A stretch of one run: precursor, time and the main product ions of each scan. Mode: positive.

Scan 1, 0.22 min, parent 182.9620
* 105.0035:4
* 116.9883:7
* 134.9990:100
* 135.9999:14
* 144.9833:8
* 153.0096:55
* 154.0104:8
* 162.9940:95
* 163.9948:14
* 172.9783:15
* 173.9792:3

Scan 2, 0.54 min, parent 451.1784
* 70.0655:13
* 84.0811:7
* 86.0964:7
* 89.0508:5
* 120.9997:6
* 202.1883:6
* 239.1490:6
* 451.1772:100

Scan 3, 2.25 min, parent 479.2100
* 70.0656:11
* 84.0811:7
* 86.0969:8
* 171.1966:7
* 405.1742:15
* 479.2102:100

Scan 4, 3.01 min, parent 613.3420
* 70.0655:6
* 72.0812:7
* 72.8968:5
* 86.0967:11
* 112.1321:5
* 137.0852:5
* 360.8930:6
* 370.0844:6
* 520.0551:6
* 613.3425:100

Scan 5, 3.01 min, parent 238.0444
* 84.9601:5
* 91.0545:13
* 132.9361:3
* 138.0637:3
* 179.0699:5
* 193.0861:7
* 215.0493:6
* 217.0442:3
* 220.0559:4
* 238.0444:100

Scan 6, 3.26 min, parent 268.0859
* 126.0914:2
* 155.1418:2
* 164.1076:11
* 171.0327:4
* 189.0435:5
* 206.1185:5
* 209.0491:4
* 227.0598:50
* 245.0700:100
* 246.0743:2
* 263.0804:46

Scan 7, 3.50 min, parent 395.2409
* 52.9502:4
* 55.0546:5
* 81.0702:7
* 83.0855:6
* 105.0695:7
* 111.1508:5
* 121.1199:5
* 126.0910:6
* 147.1169:10
* 159.1173:6
* 180.1024:8
* 270.7941:5
* 279.1932:9
* 395.2411:100

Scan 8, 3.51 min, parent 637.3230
* 271.1442:6
* 285.1599:3
* 329.1496:2
* 343.1657:35
* 344.1735:100
* 345.1773:10
* 469.2574:7
* 512.2394:4
* 637.3240:11

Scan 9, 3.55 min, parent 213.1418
* 55.9348:2
* 70.0654:1
* 73.0650:2
* 84.9599:2
* 86.0970:1
* 88.0758:2
* 97.0647:1
* 113.0166:1
* 129.0479:31
* 131.0273:7
* 139.0391:2
* 141.0549:2
* 145.0429:44
* 147.0226:4
* 169.9332:1
* 179.1001:7
* 183.9126:1
* 195.1314:25
* 196.1326:1
* 197.1104:12
* 201.9224:1
* 213.1420:100

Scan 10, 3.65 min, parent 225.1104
* 124.0755:25
* 162.0911:10
* 225.1094:100

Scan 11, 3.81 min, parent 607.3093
* 91.1011:3
* 124.0751:3
* 134.0964:14
* 155.0348:3
* 160.9148:3
* 180.1025:14
* 182.1652:3
* 257.1651:100
* 258.1685:7
* 315.1703:4
* 356.0508:3
* 423.6527:4

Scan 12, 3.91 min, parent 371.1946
* 63.4869:3
* 63.6553:4
* 68.3768:4
* 116.7127:4
* 180.9635:4
* 193.6692:4
* 220.5282:3
* 246.1125:13
* 249.6154:4
* 371.1950:100

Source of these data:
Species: Homo sapiens
Mass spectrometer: Q Exactive
Preparation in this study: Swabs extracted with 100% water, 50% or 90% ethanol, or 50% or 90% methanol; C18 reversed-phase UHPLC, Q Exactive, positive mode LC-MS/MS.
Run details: material: feces; method: C18 RP-UHPLC Q Exactive positive
Study: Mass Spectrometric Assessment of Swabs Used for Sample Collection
